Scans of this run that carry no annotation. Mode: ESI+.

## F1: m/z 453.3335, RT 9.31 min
    (453.3305 100)
    (187.0365 62)
    (188.0391 11)
    (284.8171 5)
    (205.0554 5)
    (451.2278 5)
    (157.1256 4)
    (182.2179 4)
    (190.9024 4)
    (416.0252 4)
    (290.8284 4)
    (246.2437 3)
    (381.3206 3)
    (434.0997 3)
    (116.0757 3)
    (140.9593 3)
    (451.3018 3)
    (410.7690 2)
    (433.3707 2)

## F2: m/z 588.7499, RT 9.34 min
    (99.0827 100)
    (117.0933 85)
    (586.0370 72)
    (310.3170 68)
    (233.1749 64)
    (87.0460 61)
    (244.1620 55)
    (247.8362 54)
    (124.0855 51)
    (181.9519 51)
    (318.2247 51)
    (586.3763 49)
    (304.9033 48)
    (558.0261 48)
    (515.8537 45)
    (186.1165 41)
    (580.9830 39)
    (587.1100 39)
    (365.7603 38)
    (476.2035 38)
    (587.0270 36)
    (137.0568 35)

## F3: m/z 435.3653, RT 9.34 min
    (98.9839 100)
    (116.9950 18)
    (187.1432 14)
    (433.2212 11)
    (249.0035 9)
    (349.2870 9)
    (250.9730 9)
    (269.1374 9)
    (122.1052 8)
    (137.1367 8)
    (162.0653 8)
    (379.2091 8)
    (219.9721 8)
    (264.9850 8)
    (395.0105 8)
    (267.1742 7)
    (305.1005 7)
    (433.8547 7)
    (229.1374 7)
    (433.2950 7)
    (392.9992 6)
    (177.1625 6)

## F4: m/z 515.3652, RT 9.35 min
    (190.9034 100)
    (290.8335 69)
    (390.7463 36)
    (213.0033 27)
    (253.2144 27)
    (493.8456 27)
    (182.9493 23)
    (428.2795 23)
    (89.0575 22)
    (513.3820 22)
    (168.9196 22)
    (199.9536 22)
    (252.0861 21)
    (355.2230 21)
    (371.0928 21)
    (288.8315 20)
    (95.0735 19)
    (293.0226 19)
    (386.2103 18)
    (497.3420 18)
    (137.1300 18)
    (398.1138 18)

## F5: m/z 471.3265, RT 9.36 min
    (471.3303 100)
    (469.2317 10)
    (218.7514 6)
    (232.1339 6)
    (215.0168 6)
    (301.8756 6)
    (268.9965 5)
    (343.0352 5)
    (273.9327 5)
    (469.3274 4)
    (181.0847 4)
    (212.0399 4)
    (175.0921 4)
    (349.1348 4)
    (411.2121 4)
    (346.8252 4)
    (77.0044 3)
    (312.1312 3)
    (468.2667 3)
    (469.3998 3)
    (469.0702 3)
    (469.3009 3)

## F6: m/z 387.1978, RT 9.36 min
    (387.1978 100)
    (385.2560 53)
    (385.3106 15)
    (190.9053 9)
    (352.2760 9)
    (125.0921 8)
    (224.1379 8)
    (341.1914 7)
    (221.2210 7)
    (251.2391 7)
    (104.9413 6)
    (187.1487 6)
    (168.0766 6)
    (341.1531 6)
    (368.9590 6)
    (385.1775 6)
    (312.0160 5)
    (313.2598 5)
    (216.0938 5)
    (269.2701 5)
    (371.2094 5)
    (339.3517 4)

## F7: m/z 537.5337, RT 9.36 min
    (282.2801 100)
    (537.5399 71)
    (283.2799 48)
    (299.3015 48)
    (281.2982 20)
    (372.1119 17)
    (327.3395 14)
    (206.8842 12)
    (328.3301 11)
    (312.2953 10)
    (207.8730 10)
    (285.0091 9)
    (190.9051 9)
    (284.2890 9)
    (115.0730 9)
    (363.7997 9)
    (159.1298 9)
    (475.2985 9)
    (350.9152 8)
    (513.8636 8)
    (522.5178 8)
    (225.0385 8)

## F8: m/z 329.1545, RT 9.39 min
    (329.1582 100)
    (214.0216 11)
    (327.1756 11)
    (319.2678 10)
    (225.0681 10)
    (149.1315 9)
    (225.1072 9)
    (141.1671 9)
    (267.1204 8)
    (284.8160 7)
    (162.9024 7)
    (261.0500 7)
    (115.0760 6)
    (88.1143 6)
    (122.0583 6)
    (327.0756 5)
    (233.1935 5)
    (160.9101 5)
    (174.9734 4)

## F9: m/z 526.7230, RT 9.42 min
    (190.9019 100)
    (208.9149 18)
    (191.9052 11)
    (524.8246 11)
    (395.8070 10)
    (341.1667 9)
    (510.3974 9)
    (133.0817 9)
    (227.1887 8)
    (191.0217 8)
    (145.0881 8)
    (355.1976 8)
    (523.8410 8)
    (215.0762 7)
    (524.3227 7)
    (509.3995 6)
    (278.8851 6)
    (347.2531 6)
    (523.5798 6)
    (243.1162 6)
    (209.1114 6)
    (300.8259 6)

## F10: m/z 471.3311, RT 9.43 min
    (471.3329 100)
    (201.1155 7)
    (302.0349 6)
    (396.2496 6)
    (293.0850 6)
    (469.3683 6)
    (329.1702 6)
    (383.2364 6)
    (459.8316 6)
    (452.3011 5)
    (469.1985 5)
    (409.1750 5)
    (321.8441 5)
    (326.9461 5)
    (469.2799 5)
    (197.0840 4)
    (244.8417 4)
    (300.1524 4)
    (302.8215 4)
    (403.2876 4)
    (87.0424 3)
    (287.2424 3)

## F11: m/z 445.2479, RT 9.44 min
    (445.2417 100)
    (443.3323 29)
    (399.2413 14)
    (258.1164 5)
    (126.0542 5)
    (400.2579 4)
    (268.9806 4)
    (362.7583 4)
    (439.0721 4)
    (89.0631 4)
    (339.1796 4)
    (107.9655 4)
    (295.1876 4)
    (406.3167 4)
    (185.1133 3)
    (364.9851 3)
    (397.2523 3)
    (431.2152 3)
    (296.9090 3)
    (442.2814 3)
    (397.8383 3)
    (307.1878 3)

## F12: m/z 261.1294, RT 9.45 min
    (261.1323 100)
    (140.1459 10)
    (135.0797 8)
    (125.1337 8)
    (217.1955 7)
    (178.0715 6)
    (177.1276 6)
    (145.0643 5)

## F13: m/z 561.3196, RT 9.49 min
    (310.3109 100)
    (561.3237 67)
    (282.2791 62)
    (559.3894 46)
    (559.5154 29)
    (309.3264 13)
    (299.3047 9)
    (559.2910 7)
    (327.3351 7)
    (281.0137 6)
    (505.8553 6)
    (474.2779 5)
    (457.2358 5)
    (199.9868 5)
    (491.0399 5)
    (258.1549 5)
    (311.3181 5)
    (456.9696 5)
    (532.2482 4)
    (412.2012 4)
    (559.0992 4)
    (220.8797 4)

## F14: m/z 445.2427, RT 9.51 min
    (445.2401 100)
    (443.3367 32)
    (399.2459 11)
    (399.2146 9)
    (304.8416 7)
    (214.1470 7)
    (361.0377 7)
    (306.6803 6)
    (176.0353 6)
    (133.0820 6)
    (401.2359 5)
    (316.1207 5)
    (326.2549 5)
    (181.9536 5)
    (415.3440 5)
    (430.0763 5)
    (168.0679 4)
    (428.2873 4)
    (153.9838 4)
    (253.1034 4)
    (443.2575 4)
    (400.2465 3)

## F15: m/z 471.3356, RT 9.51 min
    (471.3288 100)
    (423.3251 5)
    (336.1219 4)
    (469.3828 4)
    (339.3179 4)
    (455.1852 4)
    (185.1878 4)
    (235.0643 4)
    (468.2686 4)
    (468.3567 4)
    (81.0331 3)
    (410.1757 3)
    (469.3247 3)
    (363.1660 3)
    (393.2229 3)
    (414.3362 3)
    (469.2396 3)
    (121.0194 3)

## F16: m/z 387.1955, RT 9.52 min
    (387.1993 100)
    (385.2609 25)
    (341.1965 13)
    (188.9101 7)
    (237.8743 6)
    (216.9268 5)
    (338.3501 5)
    (340.3472 5)
    (76.9925 5)
    (171.0104 5)
    (123.0772 5)
    (135.0780 4)
    (135.1162 4)
    (80.9461 3)
    (343.9887 3)
    (93.0647 3)
    (342.0775 3)
    (385.1543 3)
    (85.0985 3)
    (247.1673 3)
    (341.7323 3)
    (283.1451 3)

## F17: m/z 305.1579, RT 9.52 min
    (305.1610 100)
    (234.0734 12)
    (84.0812 10)
    (162.9068 9)
    (80.9478 8)
    (287.1662 8)
    (303.0995 6)
    (303.1331 5)

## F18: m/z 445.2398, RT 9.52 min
    (445.2422 100)
    (443.3390 20)
    (443.2954 16)
    (341.1862 9)
    (184.8960 8)
    (291.6889 8)
    (167.0388 8)
    (127.0766 6)
    (360.0366 6)
    (89.0592 6)
    (399.2369 6)
    (348.7843 6)
    (301.2816 5)
    (442.3939 5)
    (280.9855 5)
    (441.9808 5)
    (371.2102 4)
    (279.1565 4)
    (429.0969 4)
    (235.1028 3)
    (259.0571 3)
    (380.7656 3)

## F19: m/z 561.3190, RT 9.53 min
    (310.3091 100)
    (561.3264 80)
    (282.2798 76)
    (559.3854 52)
    (559.5264 28)
    (327.3339 23)
    (309.3241 21)
    (515.3232 10)
    (322.1792 7)
    (559.4854 7)
    (313.2696 6)
    (470.3173 6)
    (559.4379 6)
    (118.0898 6)
    (194.1151 6)
    (283.2843 5)
    (285.1328 5)
    (475.2221 5)
    (475.6546 5)
    (516.3311 5)
    (158.1166 5)
    (518.1102 5)

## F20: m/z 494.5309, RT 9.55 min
    (494.5276 100)
    (270.2860 13)
    (148.0334 8)
    (291.2089 8)
    (166.0440 6)
    (209.0742 5)
    (489.7977 5)
    (87.0452 5)
    (203.1312 5)
    (492.2652 5)
    (492.9783 5)
    (233.0821 5)
    (490.8026 5)
    (118.8674 4)
    (343.8227 4)
    (269.0461 4)
    (363.1699 4)
    (371.2492 4)
    (381.9356 4)
    (433.2548 4)
    (156.0418 4)
    (280.2623 4)

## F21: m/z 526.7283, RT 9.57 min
    (190.9022 100)
    (192.9008 21)
    (188.9048 19)
    (523.5980 18)
    (191.8991 15)
    (465.2567 13)
    (109.1023 12)
    (360.0922 10)
    (295.1948 9)
    (227.1990 9)
    (358.8182 9)
    (524.8506 8)
    (353.2233 7)
    (461.7396 7)
    (524.2251 7)
    (509.4121 7)
    (186.9217 7)
    (480.6979 7)
    (81.0693 7)
    (133.0145 7)
    (209.9167 7)
    (345.2090 6)

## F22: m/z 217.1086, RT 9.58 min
    (198.1213 100)
    (215.1259 82)
    (204.8866 57)
    (203.0743 41)

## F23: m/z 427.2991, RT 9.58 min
    (427.3031 100)
    (90.9768 4)
    (337.1962 4)
    (268.0897 4)
    (382.0188 4)
    (180.1036 4)
    (175.1349 3)
    (177.9552 3)
    (358.9426 3)
    (411.2523 3)
    (155.0728 3)
    (418.3367 3)
    (123.0753 3)
    (277.2774 3)
    (282.2912 3)
    (249.0092 2)
    (311.1778 2)
    (230.1642 2)
    (334.2115 2)

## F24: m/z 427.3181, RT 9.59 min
    (425.2829 100)
    (425.2581 84)
    (258.8882 82)
    (382.2771 76)
    (329.2040 74)
    (255.0605 62)
    (198.8595 56)
    (342.7649 54)
    (367.2083 52)
    (247.2049 44)
    (162.9068 42)
    (329.2310 42)
    (336.3253 42)
    (380.3160 42)
    (365.1888 40)
    (286.7967 36)
    (327.8008 36)
    (425.3230 36)
    (108.9864 34)
    (327.2022 34)
    (354.1981 32)
    (402.9912 32)

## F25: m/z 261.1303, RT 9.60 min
    (261.1306 100)
    (206.1253 11)
    (245.1476 10)
    (208.8802 7)
    (204.1395 7)
    (247.7850 6)
    (117.0328 5)
    (227.9028 5)

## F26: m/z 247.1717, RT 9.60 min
    (124.0872 100)
    (125.0884 15)
    (80.9469 12)
    (247.1734 11)
    (148.0895 9)
    (206.1436 7)
    (121.0630 4)
    (160.1121 4)
    (165.1165 4)
    (79.0548 3)
    (149.0718 3)
    (240.9930 2)

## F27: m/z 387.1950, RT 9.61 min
    (385.2553 100)
    (341.2029 25)
    (194.1083 18)
    (191.1436 16)
    (274.8136 14)
    (385.1500 14)
    (238.2093 12)
    (342.1842 12)
    (285.1313 10)
    (206.9205 10)
    (297.0068 10)
    (190.8946 9)
    (283.1526 9)
    (299.1397 8)
    (325.2499 8)

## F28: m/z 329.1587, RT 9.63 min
    (329.1584 100)
    (283.1488 25)
    (235.8967 11)
    (193.0978 11)
    (263.8682 10)
    (295.1885 9)
    (289.1046 9)
    (187.1076 8)
    (245.1120 8)
    (327.2586 8)
    (258.2668 8)
    (327.1164 7)
    (182.1605 7)
    (286.9026 6)
    (265.8915 6)
    (322.8285 6)

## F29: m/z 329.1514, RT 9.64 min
    (115.9642 100)
    (283.1520 85)
    (87.0431 56)
    (131.0857 56)
    (272.1813 54)
    (98.9835 53)
    (238.2531 51)
    (101.0548 47)
    (245.8905 47)
    (253.9078 47)
    (217.0639 46)
    (310.3070 44)
    (190.9062 42)
    (190.9769 41)
    (225.1047 41)
    (327.1101 41)
    (327.2020 41)
    (212.8808 39)
    (256.9055 30)

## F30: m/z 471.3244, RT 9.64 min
    (471.3304 100)
    (469.2385 9)
    (468.4190 6)
    (469.1972 6)
    (141.0672 5)
    (100.0471 5)
    (242.8279 5)
    (80.9901 5)
    (335.2437 5)
    (142.1649 5)
    (139.0782 5)
    (177.0933 5)
    (469.3447 5)
    (469.4391 5)
    (137.9723 4)
    (251.0440 4)
    (468.3498 4)
    (469.3127 4)
    (234.1417 4)
    (427.2939 4)
    (307.1192 4)
    (206.8744 3)

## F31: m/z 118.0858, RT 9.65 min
    (118.0858 100)
    (76.9321 6)

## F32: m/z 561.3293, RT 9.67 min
    (559.3840 100)
    (561.3219 89)
    (559.5178 82)
    (282.2780 28)
    (310.3017 19)
    (457.2792 13)
    (284.8153 9)
    (422.3069 8)
    (327.3341 8)
    (86.0964 8)
    (395.1581 7)
    (271.1720 7)
    (402.1633 6)
    (123.0815 6)
    (293.1392 6)
    (309.3232 6)
    (474.2615 6)
    (330.8513 6)
    (340.0730 6)
    (460.1767 6)
    (536.3018 6)
    (283.2812 6)

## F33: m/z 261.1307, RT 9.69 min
    (261.1308 100)
    (256.8919 6)
    (137.1307 5)
    (233.8943 5)
    (213.8790 4)
    (251.9150 4)
    (228.8952 4)

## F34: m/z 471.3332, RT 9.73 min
    (471.3274 100)
    (468.3674 21)
    (151.9388 15)
    (469.2006 15)
    (164.9257 13)
    (247.0887 12)
    (249.0671 12)
    (469.3457 11)
    (349.2008 11)
    (190.9022 11)
    (153.0056 10)
    (469.4151 10)
    (424.2637 9)
    (89.0572 9)
    (303.1948 9)
    (301.2280 9)
    (468.5368 7)
    (354.8076 6)
    (302.8221 6)
    (433.0229 6)
    (469.2422 6)
    (468.4274 6)

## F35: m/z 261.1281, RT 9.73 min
    (233.9062 100)
    (173.0950 43)
    (220.8616 43)
    (176.0623 41)
    (217.0387 41)

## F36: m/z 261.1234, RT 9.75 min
    (231.8936 100)
    (127.1125 82)
    (118.0666 80)
    (146.9933 65)
    (259.0263 60)
    (115.0551 57)
    (174.0720 55)
    (84.0803 52)
    (232.0227 50)

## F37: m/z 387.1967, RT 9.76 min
    (387.2010 100)
    (385.2580 16)
    (385.2901 11)
    (90.9773 4)
    (325.1829 4)
    (83.0493 4)
    (167.9964 3)
    (373.2269 3)
    (384.8748 3)
    (142.9779 3)
    (280.7273 3)
    (283.1696 3)
    (341.1860 3)
    (342.2077 3)
    (368.3172 3)
    (139.1089 3)
    (219.0615 3)
    (327.1855 3)
    (338.1998 3)
    (383.8985 3)
    (225.0432 3)
    (283.7324 2)

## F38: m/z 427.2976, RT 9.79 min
    (427.3022 100)
    (223.0289 9)
    (111.0821 7)
    (139.1066 7)
    (346.1579 6)
    (240.1483 5)
    (137.0582 5)
    (409.2626 5)
    (240.2649 5)
    (149.0994 4)
    (198.8676 4)
    (281.9710 4)
    (379.9688 4)
    (190.9035 4)
    (367.2715 4)
    (409.3776 4)
    (339.2070 3)

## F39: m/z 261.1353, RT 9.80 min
    (82.9475 100)
    (243.0384 72)
    (256.8987 72)
    (235.8999 67)
    (228.8992 65)
    (90.9738 63)
    (203.8969 60)
    (233.1143 60)
    (153.0901 58)
    (147.1115 51)
    (259.3175 47)
    (218.0652 44)
    (253.9101 40)

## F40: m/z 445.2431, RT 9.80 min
    (445.2417 100)
    (443.3065 23)
    (107.9658 15)
    (443.2723 8)
    (376.0237 7)
    (209.0294 6)
    (236.1542 6)
    (195.0408 5)
    (232.9985 5)
    (219.1002 5)
    (442.4497 5)
    (313.1720 5)
    (197.1537 5)
    (275.8875 5)
    (300.0798 4)
    (442.2661 4)
    (227.0358 4)
    (90.9746 4)
    (399.2455 4)
    (223.0641 4)
    (333.0993 3)
    (200.1527 3)

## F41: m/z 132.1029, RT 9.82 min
    (86.0954 100)
    (132.1012 47)
    (121.9674 9)
    (86.0359 3)
    (118.9088 2)

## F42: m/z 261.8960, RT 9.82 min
    (260.1631 100)
    (256.8925 98)
    (193.8987 63)
    (146.1084 53)
    (221.8703 51)
    (231.0378 51)
    (246.9067 51)
    (191.8761 49)
    (188.0708 43)
    (230.8882 41)
    (146.9149 39)
    (203.8868 39)
    (238.8712 39)
    (228.8938 33)

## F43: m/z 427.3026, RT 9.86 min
    (427.3029 100)
    (90.9750 9)
    (219.2221 4)
    (90.0630 4)
    (425.2802 4)
    (272.0058 3)
    (236.1364 3)
    (307.1909 3)
    (265.0678 3)
    (379.2948 3)
    (262.9201 3)
    (410.3877 3)
    (424.4460 3)
    (127.0912 3)
    (397.1425 3)
    (193.1184 3)
    (259.1514 3)
    (137.1333 2)
    (356.7979 2)
    (198.8764 2)
    (241.8552 2)
    (247.1679 2)

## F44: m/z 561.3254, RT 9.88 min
    (561.3257 100)
    (559.3773 84)
    (559.5154 26)
    (310.3116 20)
    (282.2819 10)
    (515.3223 10)
    (107.9656 8)
    (529.4088 6)
    (559.4343 6)
    (280.0126 6)
    (204.1634 5)
    (541.4821 5)
    (327.3273 5)
    (234.1477 4)
    (311.3117 4)
    (90.0523 4)
    (336.7930 4)
    (233.1762 4)
    (299.0120 4)
    (294.2484 4)
    (546.5147 4)
    (559.1221 4)

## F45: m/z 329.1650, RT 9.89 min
    (327.2593 100)
    (284.1583 87)
    (314.0965 84)
    (327.2094 84)
    (133.0845 82)
    (263.8864 82)
    (162.9043 79)
    (181.0693 79)
    (90.9785 76)
    (183.1272 74)
    (197.1295 74)
    (270.0066 71)
    (307.9673 68)
    (233.8687 66)
    (271.9191 61)
    (282.2786 61)
    (305.9755 61)
    (312.9556 61)
    (212.8629 58)
    (267.1720 58)
    (302.8266 58)
    (80.9464 55)

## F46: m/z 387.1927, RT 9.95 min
    (387.1976 100)
    (385.2524 38)
    (385.2926 25)
    (89.0602 8)
    (168.8759 7)
    (385.1259 6)
    (152.0319 6)
    (330.1632 5)
    (342.2110 5)
    (271.9018 5)
    (344.9562 5)
    (187.0234 5)
    (225.1113 5)
    (283.1495 5)
    (291.8803 5)
    (295.1792 5)
    (341.1902 5)
    (133.0858 5)
    (339.3466 5)
    (367.8767 4)
    (158.9614 4)
    (339.3276 4)

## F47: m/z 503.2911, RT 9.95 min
    (501.3081 100)
    (457.2841 98)
    (248.9655 92)
    (399.2366 85)
    (107.9692 64)
    (191.9068 64)
    (435.2722 57)
    (443.2043 57)
    (459.2800 57)
    (332.1085 55)
    (271.9756 53)
    (80.9476 51)
    (248.9984 51)
    (501.4048 51)
    (479.1454 49)
    (360.3321 45)
    (190.8997 43)
    (394.7364 43)
    (421.9675 43)
    (118.0886 40)
    (293.2041 40)
    (365.2744 40)

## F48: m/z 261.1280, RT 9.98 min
    (230.8739 100)
    (204.0821 94)
    (192.9622 85)
    (232.8974 76)
    (243.8872 74)
    (251.8868 71)
    (251.9144 71)
    (90.9770 68)
    (193.1209 68)
    (226.8995 65)
    (233.9011 65)
    (243.0981 62)
    (256.8950 53)

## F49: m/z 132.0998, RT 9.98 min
    (86.0959 100)
    (132.1015 35)
    (121.9662 12)
    (97.0069 9)
    (87.0984 4)
    (123.9623 4)

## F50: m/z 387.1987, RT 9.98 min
    (387.1984 100)
    (385.2563 28)
    (341.1924 7)
    (385.1942 6)
    (80.9478 5)
    (384.2876 5)
    (177.1137 4)
    (371.1738 4)
    (257.0768 4)
    (307.2459 4)
    (371.2303 3)
    (384.1743 3)
    (190.8999 3)
    (341.0981 3)
    (384.7122 3)
    (188.8980 2)
    (385.1201 2)
    (179.0903 2)

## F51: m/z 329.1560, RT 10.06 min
    (329.1559 100)
    (263.8926 6)
    (162.9951 5)
    (288.8887 4)
    (108.0449 4)
    (160.9652 4)
    (248.8957 4)
    (283.1492 4)
    (275.0044 4)
    (156.1142 3)
    (114.8638 3)
    (245.8772 3)
    (286.9137 3)
    (205.0847 3)
    (309.0510 3)
    (281.9059 3)
    (158.9659 3)
    (240.8685 3)
    (255.8829 3)
    (212.0269 3)
    (218.8929 3)
    (283.0635 3)

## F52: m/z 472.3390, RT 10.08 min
    (472.3368 100)
    (80.9478 36)
    (190.9007 30)
    (117.9584 26)
    (254.9917 22)
    (423.9865 21)
    (87.0396 20)
    (239.1290 19)
    (336.9993 19)
    (470.3169 19)
    (171.0380 18)
    (450.8490 18)
    (470.2741 17)
    (222.9758 16)
    (329.1723 16)
    (453.7036 16)
    (470.1458 16)
    (352.2057 16)
    (212.0503 15)
    (424.0389 15)
    (302.9849 15)
    (425.9896 15)

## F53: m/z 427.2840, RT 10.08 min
    (90.9759 100)
    (424.4541 60)
    (425.2164 56)
    (425.2826 52)
    (190.9028 34)
    (381.3325 32)
    (123.0322 27)
    (165.0923 25)
    (309.1635 25)
    (372.1201 24)
    (218.8508 23)
    (258.8953 21)
    (123.0800 20)
    (185.0312 20)
    (425.4938 20)
    (191.9023 19)
    (115.9618 18)
    (401.0403 18)
    (408.3507 18)
    (161.0861 17)
    (315.9512 17)
    (335.2187 17)

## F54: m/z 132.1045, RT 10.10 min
    (86.0959 100)
    (132.1038 95)
    (130.0753 9)
    (121.9666 6)
    (120.9086 5)
    (118.9646 5)

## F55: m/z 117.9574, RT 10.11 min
    (117.9569 100)
    (94.9420 91)
    (76.9325 81)
    (115.9653 44)
    (94.9587 35)
    (94.9233 31)

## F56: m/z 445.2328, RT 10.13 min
    (443.3354 100)
    (443.2912 82)
    (399.2241 59)
    (318.1465 56)
    (107.9665 46)
    (251.9249 34)
    (80.9458 30)
    (284.1526 29)
    (345.1874 26)
    (442.9538 26)
    (419.9953 25)
    (443.1174 23)
    (181.0831 23)
    (242.8630 23)
    (374.8990 22)
    (330.9970 21)
    (406.9669 20)
    (350.1507 19)
    (184.8844 17)
    (379.0245 16)
    (406.8804 16)
    (318.9740 14)

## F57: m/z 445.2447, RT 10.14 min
    (445.2381 100)
    (443.3325 26)
    (442.9496 7)
    (374.9844 6)
    (443.2489 6)
    (399.2360 6)
    (298.8007 5)
    (176.1545 4)
    (295.1812 4)
    (420.3883 4)
    (373.8129 4)
    (238.8298 3)
    (131.0360 3)
    (375.1168 3)
    (377.1145 3)
    (146.9096 3)
    (307.7794 3)
    (379.3320 3)
    (407.1567 3)
    (398.0752 3)
    (429.2343 3)
    (341.1963 2)

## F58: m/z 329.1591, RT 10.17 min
    (329.1552 100)
    (253.8979 12)
    (90.9800 10)
    (212.8892 10)
    (283.1514 9)
    (158.9636 8)
    (282.3450 6)
    (101.0605 6)
    (327.3751 6)
    (224.8600 5)
    (259.1260 5)
    (281.9116 5)
    (236.2038 5)
    (262.8968 5)
    (304.9182 4)
    (194.8654 3)
    (281.1352 3)

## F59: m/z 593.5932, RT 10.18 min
    (593.5947 100)
    (310.3117 61)
    (309.3262 23)
    (311.3080 19)
    (327.3396 18)
    (591.3857 14)
    (590.3586 11)
    (590.4023 11)
    (312.3223 10)
    (81.0306 9)
    (428.2934 7)
    (230.8869 7)
    (328.3468 7)
    (190.9099 7)
    (162.0479 6)
    (308.2974 6)
    (209.9870 6)
    (530.8339 5)
    (535.3245 5)
    (579.5953 5)
    (371.0934 5)
    (157.1212 5)

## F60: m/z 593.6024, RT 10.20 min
    (310.3091 100)
    (593.5974 98)
    (309.3320 28)
    (311.3146 22)
    (327.3395 20)
    (177.1100 11)
    (591.3631 10)
    (117.9622 9)
    (328.3474 8)
    (530.3419 7)
    (590.2668 7)
    (591.4292 7)
    (299.2395 7)
    (478.8716 7)
    (87.0451 7)
    (254.8216 7)
    (427.8047 7)
    (111.0775 6)
    (258.9020 6)
    (282.2812 6)
    (351.1844 6)
    (507.4072 6)

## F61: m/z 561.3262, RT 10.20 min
    (559.3806 100)
    (561.3242 72)
    (559.5157 52)
    (515.3203 23)
    (282.2751 15)
    (327.3353 13)
    (520.8181 8)
    (212.0385 8)
    (558.4985 7)
    (226.9530 7)
    (503.2855 7)
    (225.0661 7)
    (381.2997 6)
    (140.9581 5)
    (558.3361 5)
    (259.0770 5)
    (193.8866 5)
    (559.7508 5)
    (149.1299 4)
    (457.2847 4)
    (82.9450 4)
    (283.1219 4)

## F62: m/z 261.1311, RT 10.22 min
    (261.1325 100)
    (90.9767 14)
    (162.9716 5)
    (217.0424 4)
    (133.9813 4)
    (254.8936 4)
    (234.9034 3)
    (210.8759 3)
    (239.9951 3)

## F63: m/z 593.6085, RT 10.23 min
    (310.3119 100)
    (311.3136 39)
    (309.3271 36)
    (327.3380 22)
    (312.3173 15)
    (338.3429 10)
    (161.0193 10)
    (187.1022 10)
    (135.0777 10)
    (584.3725 10)
    (234.8335 9)
    (299.0636 9)
    (576.2603 9)
    (357.1471 8)
    (443.3731 8)
    (558.5631 8)
    (355.0636 8)
    (592.0922 8)
    (419.0139 7)
    (303.0971 7)
    (591.3650 7)
    (590.8910 7)

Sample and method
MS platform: maXis
Study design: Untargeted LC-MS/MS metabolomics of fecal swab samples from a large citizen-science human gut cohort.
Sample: run type: blank
Project: AmericanGut3K dataset
